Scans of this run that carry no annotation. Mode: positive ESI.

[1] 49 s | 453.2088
m/e	393.2086	394.2121	395.2142	421.2038	453.2091
Rel. Int.	2.3	17.1	1.6	1.1	100.0

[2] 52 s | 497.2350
m/e	164.9206	433.2040	437.2343	438.2365	465.2293	479.2473	497.2359
Rel. Int.	3.5	3.2	11.9	3.3	5.6	2.4	100.0

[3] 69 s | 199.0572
m/e	53.9314	54.0517	54.0654	68.9536	83.9204	111.0794	129.9971	139.0380	139.0744	143.0851	153.0684	153.0902	157.0982	171.0797	171.1153	178.0512	181.0628	181.0980	184.0866	187.0543	193.0650
Rel. Int.	10.7	10.1	10.1	9.7	10.0	13.4	12.0	16.5	26.3	66.5	12.2	15.8	22.5	65.7	40.5	10.4	12.7	16.9	12.1	60.5	100.0

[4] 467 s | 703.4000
m/e	59.9175	78.9827	142.1647	206.0311	357.7530	512.6664	627.5770	661.1644	695.9322	703.3971
Rel. Int.	1.2	0.9	1.0	1.2	1.0	1.2	1.2	1.8	1.3	100.0

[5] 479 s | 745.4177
m/e	745.4176
Rel. Int.	100.0

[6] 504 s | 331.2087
m/e	229.1826	331.2099
Rel. Int.	2.4	100.0

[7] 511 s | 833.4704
m/e	833.4705
Rel. Int.	100.0

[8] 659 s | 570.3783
m/e	93.0696	95.0855	105.0695	107.0853	110.0962	111.0803	119.0852	121.1009	128.1068	131.0851	133.0648	133.1006	136.1116	145.1005	159.1167	171.1167	173.1322	452.3154	470.3260	508.3791	552.3677	570.3812
Rel. Int.	19.5	13.8	21.0	17.8	20.6	33.1	29.5	14.6	18.9	14.4	14.6	15.7	16.0	16.6	45.8	14.1	24.3	35.6	100.0	16.5	39.1	90.8

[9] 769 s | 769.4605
m/e	248.2002	655.4082	673.4202	674.4268	691.4290	692.4349	709.4404	710.4440	751.4474	752.4508	769.4623
Rel. Int.	9.4	9.7	15.7	7.9	47.8	28.8	100.0	58.4	13.2	7.0	78.3

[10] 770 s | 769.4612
m/e	98.0960	248.2005	655.4100	673.4199	674.4194	691.4268	692.4311	709.4401	710.4427	751.4529	769.4610
Rel. Int.	4.5	7.1	7.6	20.6	9.0	48.8	21.6	100.0	46.0	16.8	80.6

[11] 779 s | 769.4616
m/e	248.1991	290.2090	387.2618	655.4111	673.4203	674.4186	691.4297	692.4320	709.4397	710.4440	751.4449	752.4504	769.4622
Rel. Int.	8.7	5.0	4.8	7.6	20.7	10.2	54.9	21.5	100.0	57.2	11.6	6.9	86.9

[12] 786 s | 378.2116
m/e	69.0697	70.0726	143.0327	149.0230	150.0262	165.0896	167.0327	193.0492	194.0525	236.0985	310.0601
Rel. Int.	11.2	4.4	4.8	100.0	72.5	6.3	4.8	80.4	76.0	6.2	4.0

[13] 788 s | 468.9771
m/e	169.0129	174.0673	175.0749	186.0156	300.9714	324.0622	326.9508	341.0650	468.9772
Rel. Int.	25.9	59.2	18.3	11.0	4.7	3.1	5.5	2.5	100.0

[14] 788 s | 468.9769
m/e	169.0130	174.0673	175.0748	186.0156	300.9716	324.0625	326.9512	468.9773
Rel. Int.	28.3	63.9	20.6	11.0	4.5	2.7	5.7	100.0

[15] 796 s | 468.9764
m/e	169.0130	174.0673	175.0748	186.0156	300.9712	324.0622	326.9509	468.9772
Rel. Int.	27.6	65.4	20.6	11.0	4.3	3.0	5.6	100.0

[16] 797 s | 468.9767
m/e	169.0130	174.0674	175.0751	186.0156	300.9714	324.0629	326.9513	327.0493	468.9773
Rel. Int.	21.1	48.0	15.6	8.8	4.1	2.9	4.9	2.1	100.0

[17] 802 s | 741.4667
m/e	663.4364	681.4451	691.4299	723.4449	741.4661
Rel. Int.	18.4	59.7	5.4	6.3	100.0

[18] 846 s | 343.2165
m/e	158.0959	263.1537	287.1537	313.1692	314.1731	327.1849	328.1917	329.1982	343.2134
Rel. Int.	1.3	0.9	0.9	6.3	2.1	16.2	17.5	7.4	100.0

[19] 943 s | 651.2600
m/e	336.1201	337.1233	338.1259
Rel. Int.	72.3	100.0	69.9

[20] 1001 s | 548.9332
m/e	169.0127	174.0671	175.0748	186.0153	299.9633	300.9710	468.9765
Rel. Int.	10.9	20.4	7.2	12.9	30.4	17.0	100.0

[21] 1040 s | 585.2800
m/e	129.0537	197.8322	201.1112	202.1140	215.1270	216.1301	217.1319	223.0911	369.1527	370.1555	371.1575	383.1687	384.1701	385.1720	423.1939	424.1976	425.2029	437.2088	438.2126	439.2199	457.2278	585.2766
Rel. Int.	3.3	1.0	3.0	1.8	7.2	4.8	3.0	1.1	6.2	9.0	11.2	6.4	9.2	14.8	1.8	2.0	6.7	2.1	2.1	7.6	2.4	100.0

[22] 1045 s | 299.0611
m/e	99.0911	119.0853	145.1001	149.0235	150.0261	151.0274	157.1002	161.0962	195.1163	197.1317	211.1480	225.1274	239.0880	239.1424	239.1788	240.2312	253.1576	253.1945	257.1882	281.1339	281.1890	282.1430
Rel. Int.	57.1	48.3	57.5	88.3	61.6	78.0	45.4	46.8	47.3	52.6	69.5	50.4	44.3	69.5	43.3	45.3	60.1	62.1	44.1	53.3	77.2	100.0

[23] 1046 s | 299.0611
m/e	95.0853	99.0914	105.0333	133.1012	145.1011	159.0800	171.1169	197.1329	211.1110	211.1478	225.1269	225.1624	239.1428	239.1792	240.2315	243.1371	253.1583	253.1942	257.1546	281.1539	281.1890	282.1433
Rel. Int.	48.7	52.5	47.0	55.0	55.9	62.8	56.7	46.7	83.8	47.0	46.9	53.4	74.0	50.8	47.3	54.6	57.3	64.1	53.4	63.9	100.0	92.1

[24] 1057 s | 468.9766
m/e	69.0698	149.0231	169.0128	174.0672	175.0749	186.0154	217.0855	235.0953	300.9726	324.0629	326.9512	327.0482	341.0641	401.1224	468.9769
Rel. Int.	2.3	21.1	25.8	49.4	14.7	9.1	7.9	3.2	4.2	2.7	5.0	2.3	2.7	2.2	100.0

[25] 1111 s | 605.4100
m/e	562.3644	563.3647	605.4127
Rel. Int.	1.6	5.2	100.0

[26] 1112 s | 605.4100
m/e	562.3536	563.3659	605.4124
Rel. Int.	1.1	4.8	100.0

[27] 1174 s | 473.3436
m/e	107.0848	201.1113	331.2246	401.2289	411.2851	429.2556	429.3045	455.2725	473.3429
Rel. Int.	0.6	0.6	1.0	1.3	0.5	0.6	1.0	1.4	100.0

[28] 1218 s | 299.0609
m/e	81.0695	83.0850	89.0593	107.0849	109.1001	121.1007	122.0698	128.0896	133.1006	142.1487	175.1483	192.9570	197.1301	209.9100	211.1472	239.1420	249.1979	253.1189	253.1934	271.1470	281.1871	284.2496
Rel. Int.	60.3	44.0	36.5	42.4	64.5	48.0	38.7	36.7	43.6	42.8	35.7	40.6	67.5	39.6	76.5	62.5	41.9	38.6	75.4	61.4	100.0	54.0

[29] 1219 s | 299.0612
m/e	95.0846	105.0689	107.0847	109.1003	133.1001	145.1005	147.0794	147.1163	157.0995	173.1308	183.1156	187.1474	192.0931	197.1300	211.1470	225.1264	239.1784	253.1935	253.7488	257.1528	281.1886	284.1516
Rel. Int.	83.2	62.0	56.7	90.1	91.4	94.5	60.5	88.2	85.7	77.2	100.0	97.7	56.5	76.5	81.7	58.8	77.9	71.0	57.8	59.7	96.5	91.5

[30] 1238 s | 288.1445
m/e	91.0569	149.0443	151.0237	173.0265	175.0421	187.0421	189.0577	191.0370	191.0731	193.0526	195.0320	205.0527	207.0320	207.0686	209.0475	249.0959	288.1403
Rel. Int.	9.9	5.4	4.8	23.9	90.9	63.3	79.2	68.3	4.5	100.0	7.4	11.2	8.3	8.1	81.0	7.3	6.4

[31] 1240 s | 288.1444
m/e	108.1452	112.0563	138.0492	161.0976	173.0265	175.0423	187.0422	189.0579	191.0373	193.0526	195.9826	205.0532	207.0339	207.0678	207.7596	208.1396	209.0474	253.9928	260.9136	263.9981	266.7038	288.1463
Rel. Int.	6.3	6.6	6.6	6.4	27.0	96.7	67.0	85.8	56.4	100.0	6.2	18.2	10.9	8.1	6.2	6.2	78.7	6.2	6.5	16.9	6.2	38.2

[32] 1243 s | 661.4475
m/e	60.9634	70.0904	80.0388	82.9292	93.1082	97.8974	101.8724	317.1551	375.1979	433.2389	461.3018	491.2795	499.5275	538.2509	603.4399	606.5043	614.5900	661.4490
Rel. Int.	2.6	2.9	2.8	3.0	3.2	2.7	3.2	8.7	14.0	8.0	2.8	6.1	3.0	3.8	11.0	3.5	3.1	100.0

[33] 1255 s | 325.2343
m/e	52.0064	59.0198	71.0850	79.0535	79.8821	81.0695	107.0847	109.1003	110.9409	114.1342	115.8509	121.1002	184.9278	201.0907	209.1157	279.2094	296.3576	298.1637	325.2350
Rel. Int.	4.3	3.7	3.9	3.6	4.2	7.1	4.0	6.2	4.2	3.8	3.7	4.3	4.2	5.4	8.5	5.8	4.7	4.6	100.0

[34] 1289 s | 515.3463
m/e	351.2501	367.2452	479.3705
Rel. Int.	19.1	13.2	100.0

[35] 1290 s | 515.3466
m/e	351.2500	367.2448	479.3701
Rel. Int.	29.3	12.0	100.0

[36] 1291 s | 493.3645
m/e	64.9093	87.0570	95.0850	107.0650	121.1011	123.8450	236.8942	277.2139	281.8665	288.7317	290.1133	313.1053	318.7014	381.2204	447.3412	459.5620	459.9580	483.1540
Rel. Int.	33.5	28.6	33.9	31.3	26.1	29.5	26.6	29.0	27.0	27.5	28.3	27.5	29.1	60.4	100.0	28.9	30.9	27.5

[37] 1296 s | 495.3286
m/e	52.0343	74.0386	87.0954	91.9111	122.9143	124.8938	165.8340	183.0614	205.9361	215.0106	313.2699	417.3790	422.2040	463.3409
Rel. Int.	13.9	14.7	18.1	14.8	18.2	14.5	13.5	38.3	15.1	16.1	48.4	19.1	16.1	100.0

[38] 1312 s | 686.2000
m/e	91.0570	149.0446	167.0551	169.0521	221.0837	225.0422	226.0435	227.0401	239.0945	240.0962	241.0914	285.0084	287.0069	299.0615	300.0623	301.0591	303.0199	357.0652	359.0278	360.0283	361.0259	420.9917
Rel. Int.	100.0	16.6	51.7	12.8	12.2	34.5	10.9	12.0	51.4	11.8	17.3	16.5	12.0	29.7	13.1	14.5	9.9	11.9	64.1	44.5	91.3	11.3

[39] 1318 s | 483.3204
m/e	277.2158	295.2268	335.2191	447.3442	448.3474
Rel. Int.	7.0	8.2	9.1	100.0	15.8

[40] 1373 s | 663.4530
m/e	327.0780	383.1407	439.2030	440.2070	495.2655	496.2694	551.3268
Rel. Int.	4.8	27.8	79.2	8.1	100.0	11.2	7.5

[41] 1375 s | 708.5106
m/e	227.2000	327.0781	328.0809	383.1417	439.2026	495.2647	551.3267
Rel. Int.	26.2	6.3	6.6	6.0	31.2	100.0	21.4

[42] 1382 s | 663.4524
m/e	227.2001	327.0748	383.1400	439.2024	440.2088	495.2647	496.2697	551.3293
Rel. Int.	8.1	4.3	29.6	80.6	6.2	100.0	7.2	6.3

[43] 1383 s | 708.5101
m/e	383.1404	439.2026	495.2651	551.3275
Rel. Int.	5.9	34.2	100.0	19.1

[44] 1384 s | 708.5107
m/e	383.1399	439.2022	495.2646	551.3263
Rel. Int.	6.8	37.7	100.0	20.7

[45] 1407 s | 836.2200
m/e	91.0571	167.0555	223.0637	225.0425	226.0413	227.0232	268.9768	281.0504	285.0081	286.0076	287.0109	299.0611	300.0612	301.0586	303.0196	304.0194	355.0678	356.0697	357.0689	359.0279	360.0254	361.0250
Rel. Int.	44.5	17.5	37.0	48.4	12.4	18.9	22.4	10.3	47.1	14.3	17.7	100.0	29.8	47.5	28.4	13.1	27.9	18.2	20.3	33.4	16.0	23.3

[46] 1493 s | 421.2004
m/e	52.9033	105.9799	155.0093	191.1400	234.0960	271.8878	341.2681	347.6895	380.1729	381.7733	385.1981	398.1815	416.1947
Rel. Int.	4.5	4.7	8.2	5.7	5.1	6.5	5.3	5.9	5.7	5.5	6.5	29.4	100.0

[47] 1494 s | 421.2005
m/e	375.1670	398.1833	416.1948	421.1975
Rel. Int.	11.9	31.6	100.0	9.4

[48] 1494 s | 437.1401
m/e	116.9717	191.0362	203.0362	205.0518	207.0312	208.0393	217.0520	219.0678	231.0697	232.0759	233.0832	246.0910	247.0989	249.0778	260.1066	273.1161	274.1229	311.1508	334.1672	409.1191	414.1233	432.1342
Rel. Int.	14.8	56.5	15.6	36.6	41.8	14.3	13.3	14.8	13.4	42.1	100.0	81.6	30.9	15.5	15.3	17.3	16.5	17.3	76.3	13.4	30.1	72.5

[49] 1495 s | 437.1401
m/e	116.9718	189.0208	191.0364	205.0520	207.0312	208.0396	217.0524	219.0677	231.0698	232.0761	233.0833	246.0912	247.0988	249.0781	260.1068	273.1161	274.1229	311.1517	334.1673	409.1191	414.1236	432.1344
Rel. Int.	14.7	12.1	57.5	29.2	41.1	15.2	12.0	16.8	15.2	49.1	100.0	81.3	28.6	17.6	12.8	18.2	20.7	16.2	62.6	13.4	28.9	58.3

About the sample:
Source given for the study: environmental samples
Instrument: Q Exactive
Preparation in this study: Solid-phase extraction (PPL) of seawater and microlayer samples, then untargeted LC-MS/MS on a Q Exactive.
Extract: solid-phase extraction (PPL)
Material: dissolved organic matter
Setting: seaspray mesocosm
Title: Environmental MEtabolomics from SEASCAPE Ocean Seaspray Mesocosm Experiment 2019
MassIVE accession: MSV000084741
